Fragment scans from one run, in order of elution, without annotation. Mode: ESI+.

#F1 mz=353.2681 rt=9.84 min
peak m/z rel_int
1 177.1917 185
2 195.0450 110
3 209.1399 94
4 221.1587 96
5 261.2943 218
6 267.2926 245
7 281.3170 168
8 291.2651 84
9 293.2785 333
10 299.8477 88
11 307.3650 194
12 317.3890 315
13 335.3715 1000
14 336.3986 311

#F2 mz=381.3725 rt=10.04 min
peak m/z rel_int
1 119.8417 1000
2 155.1938 914
3 156.1628 833
4 261.7849 949

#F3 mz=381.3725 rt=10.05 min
peak m/z rel_int
1 209.1414 47
2 211.1762 22
3 257.1721 21
4 282.1776 32
5 293.1559 59
6 309.3831 37
7 323.1093 30
8 335.4008 23
9 344.6975 23
10 346.3025 294
11 363.3557 354
12 364.3039 1000
13 364.9572 40

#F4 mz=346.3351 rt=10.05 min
peak m/z rel_int
1 96.0878 51
2 97.1024 68
3 98.0810 41
4 99.1176 39
5 110.1459 28
6 121.1233 76
7 135.1544 90
8 136.1394 39
9 149.1185 44
10 252.3165 31
11 254.3131 412
12 271.3409 272
13 272.3357 1000
14 328.4024 86

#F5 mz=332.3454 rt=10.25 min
peak m/z rel_int
1 86.0846 202
2 106.0589 690
3 111.1103 267
4 204.0986 258
5 243.1483 333
6 252.2003 157
7 261.1637 178
8 272.1455 523
9 274.1269 290
10 288.7978 373
11 297.1854 228
12 301.9361 242
13 314.3791 1000
14 324.0895 342

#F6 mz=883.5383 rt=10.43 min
peak m/z rel_int
1 443.3533 85
2 527.2804 70
3 575.4675 162
4 605.3800 1000
5 606.4479 176
6 623.6064 50
7 631.5618 59
8 639.4843 102
9 661.4911 433
10 662.4319 132
11 826.0895 47
12 841.5485 46
13 865.8522 95

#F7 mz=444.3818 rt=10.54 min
peak m/z rel_int
1 176.9592 171
2 311.2696 336
3 312.7350 129
4 325.3342 117
5 338.3927 156
6 358.8587 174
7 371.1441 165
8 376.8449 167
9 382.4197 99
10 383.4501 113
11 384.9036 269
12 386.3553 303
13 426.3738 248
14 427.3393 1000

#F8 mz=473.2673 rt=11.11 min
peak m/z rel_int
1 228.1874 182
2 313.2892 183
3 331.3986 248
4 388.0502 143
5 389.8032 170
6 391.2498 261
7 394.4084 156
8 401.4594 272
9 413.1144 148
10 415.2524 1000
11 417.3177 250
12 455.4260 707
13 456.3386 573
14 463.9999 376

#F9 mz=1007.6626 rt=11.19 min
peak m/z rel_int
1 235.0812 517
2 629.5765 386
3 701.4208 906
4 764.0637 893
5 835.6093 433
6 865.3511 478
7 891.4100 427
8 925.7783 778
9 926.3812 417
10 929.2849 397
11 941.6664 596
12 947.5612 639
13 949.9387 580
14 989.5023 1000

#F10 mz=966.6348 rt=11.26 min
peak m/z rel_int
1 659.1442 140
2 741.5834 139
3 836.8674 123
4 875.6217 142
5 881.3574 367
6 883.3054 121
7 884.7424 199
8 892.6933 165
9 893.6661 597
10 906.3385 133
11 931.5845 1000
12 935.3742 162
13 938.6987 118
14 949.0255 205

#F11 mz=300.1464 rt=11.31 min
peak m/z rel_int
1 163.0552 7
2 165.9646 5
3 213.9579 6
4 219.9236 5
5 221.1384 5
6 225.0350 6
7 268.2658 21
8 282.2463 6
9 300.1463 1000

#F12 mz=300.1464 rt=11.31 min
peak m/z rel_int
1 111.1347 171
2 124.0805 62
3 155.1683 113
4 158.1038 134
5 169.2060 98
6 173.1507 160
7 229.2047 185
8 258.1870 242
9 260.2590 178
10 268.3098 1000
11 269.0165 192
12 269.7052 109
13 272.1686 273
14 281.2623 156

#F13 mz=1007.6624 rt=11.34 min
peak m/z rel_int
1 495.3605 173
2 602.4000 278
3 615.4667 205
4 620.3038 178
5 700.4692 223
6 753.1707 157
7 819.4363 245
8 837.6552 291
9 887.6646 333
10 925.5925 683
11 931.8782 218
12 947.6931 180
13 949.5519 1000
14 989.2052 861

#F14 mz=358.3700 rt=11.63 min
peak m/z rel_int
1 106.1252 32
2 115.0999 59
3 220.2549 17
4 245.1837 18
5 266.2474 32
6 284.3297 18
7 300.1902 14
8 312.3899 37
9 320.7769 30
10 326.1346 16
11 340.3870 653
12 341.3810 189
13 358.3675 1000

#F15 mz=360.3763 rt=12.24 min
peak m/z rel_int
1 106.1282 104
2 178.0745 108
3 187.0665 69
4 245.1070 58
5 268.8735 56
6 274.1431 176
7 278.1653 272
8 279.1165 57
9 286.2644 155
10 291.9270 65
11 301.3014 72
12 317.3066 199
13 342.4174 1000
14 343.3843 271

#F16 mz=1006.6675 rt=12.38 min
peak m/z rel_int
1 599.2712 284
2 691.3937 88
3 709.1972 818
4 711.3912 113
5 731.4617 143
6 747.3580 179
7 762.9415 67
8 763.6403 88
9 765.0948 1000
10 803.4739 71
11 819.8439 105
12 820.7178 325
13 821.4264 632
14 918.8729 88

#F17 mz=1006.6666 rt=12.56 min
peak m/z rel_int
1 599.3395 274
2 635.2033 149
3 709.1984 309
4 731.4615 150
5 747.4806 278
6 764.1329 120
7 765.3100 1000
8 820.2430 132
9 821.3644 667
10 921.0496 113
11 924.2318 196
12 925.2905 134
13 948.4135 194
14 1001.6625 114

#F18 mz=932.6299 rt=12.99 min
peak m/z rel_int
1 353.4205 222
2 488.1960 162
3 619.1061 212
4 628.3576 228
5 668.7892 391
6 757.0336 230
7 758.4464 216
8 793.2312 291
9 842.4501 248
10 850.0378 203
11 851.1539 552
12 864.6235 741
13 872.1859 1000
14 916.5319 330

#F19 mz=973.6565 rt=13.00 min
peak m/z rel_int
1 509.2504 419
2 555.5011 396
3 605.9193 358
4 617.4253 1000
5 627.5654 302
6 644.4242 338
7 853.8871 484
8 892.1853 674
9 913.9029 590
10 917.7347 392
11 929.1423 483
12 955.4985 329
13 956.9383 383
14 963.2905 550

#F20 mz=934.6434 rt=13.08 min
peak m/z rel_int
1 471.2556 217
2 527.3768 215
3 637.3386 357
4 693.3521 669
5 731.5177 781
6 748.1643 324
7 749.2201 1000
8 804.9645 314
9 852.2830 347
10 859.5916 255
11 860.6942 184
12 873.5430 216
13 874.6734 647
14 876.5387 212

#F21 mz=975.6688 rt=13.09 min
peak m/z rel_int
1 259.1634 402
2 286.9913 1000
3 459.4342 627
4 465.4352 281
5 603.5864 364
6 615.5106 471
7 683.5846 253
8 754.4173 250
9 859.4064 332
10 893.3829 441
11 895.5086 248
12 915.4995 245
13 917.6070 521
14 930.5493 649

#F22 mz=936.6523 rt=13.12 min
peak m/z rel_int
1 629.4986 190
2 637.5218 352
3 659.4561 1000
4 660.4893 260
5 661.5280 272
6 694.3843 212
7 695.3925 205
8 733.5148 331
9 750.5316 559
10 751.4379 532
11 806.2606 170
12 807.0867 215
13 851.6309 564
14 901.5865 289

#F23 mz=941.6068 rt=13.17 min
peak m/z rel_int
1 631.4701 50
2 632.4624 111
3 633.4940 62
4 661.4960 397
5 662.4882 1000
6 663.4766 508

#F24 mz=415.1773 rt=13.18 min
peak m/z rel_int
1 107.0271 736
2 119.0853 131
3 149.0720 148
4 159.0261 639
5 171.1182 88
6 189.0912 109
7 201.0686 325
8 213.0847 155
9 219.1606 432
10 231.1403 392
11 249.0563 608
12 267.1008 107
13 309.1293 1000
14 397.3156 85

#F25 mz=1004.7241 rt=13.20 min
peak m/z rel_int
1 609.5009 361
2 619.4808 501
3 680.6138 467
4 697.4727 447
5 731.5822 1000
6 763.5807 489
7 855.6539 466
8 862.2688 378
9 919.3517 399
10 921.4858 558
11 923.4959 430
12 935.5207 391
13 958.6096 627
14 987.6413 388

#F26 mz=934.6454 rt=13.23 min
peak m/z rel_int
1 527.4545 128
2 637.2341 99
3 639.4151 59
4 675.4968 114
5 692.6846 236
6 693.4557 281
7 731.4173 404
8 747.5920 146
9 748.6600 323
10 749.3831 1000
11 787.5769 233
12 805.2944 202
13 843.6172 92
14 899.6245 214

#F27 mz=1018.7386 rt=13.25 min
peak m/z rel_int
1 583.4366 211
2 639.5631 719
3 710.6134 303
4 714.3731 275
5 749.4358 227
6 816.6764 238
7 899.4812 293
8 900.5665 523
9 950.7056 214
10 955.6045 1000
11 956.6202 373
12 958.4768 275
13 960.2150 407
14 988.8513 259

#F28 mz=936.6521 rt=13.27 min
peak m/z rel_int
1 528.3677 122
2 659.3961 501
3 661.4130 220
4 694.3278 372
5 695.4308 316
6 732.5262 149
7 733.4313 329
8 749.5148 546
9 750.4576 845
10 751.3198 1000
11 789.6040 377
12 807.3018 171
13 863.4960 103
14 901.6530 432

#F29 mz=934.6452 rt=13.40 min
peak m/z rel_int
1 331.2782 310
2 650.5104 238
3 656.1816 309
4 659.3782 223
5 678.1159 344
6 692.7654 316
7 693.4108 644
8 747.2495 324
9 748.8754 1000
10 749.5790 299
11 789.8997 372
12 850.5701 336
13 853.1900 276
14 876.7650 288

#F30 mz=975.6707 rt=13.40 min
peak m/z rel_int
1 312.1299 379
2 669.2292 311
3 678.6835 303
4 711.4639 421
5 793.0400 334
6 845.5267 226
7 866.6064 419
8 893.3939 474
9 899.7761 432
10 915.8187 959
11 917.3840 1000
12 918.2335 370
13 957.7990 217
14 975.6588 255

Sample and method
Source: Homo sapiens
MS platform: LTQ Orbitrap Velos
Preparation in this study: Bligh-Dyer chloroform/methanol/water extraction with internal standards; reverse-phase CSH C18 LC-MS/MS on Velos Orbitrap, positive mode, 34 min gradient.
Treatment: viral protein orf7a plasmid
Time: 48 h
Strain: HEK293T
Material: cells
Project: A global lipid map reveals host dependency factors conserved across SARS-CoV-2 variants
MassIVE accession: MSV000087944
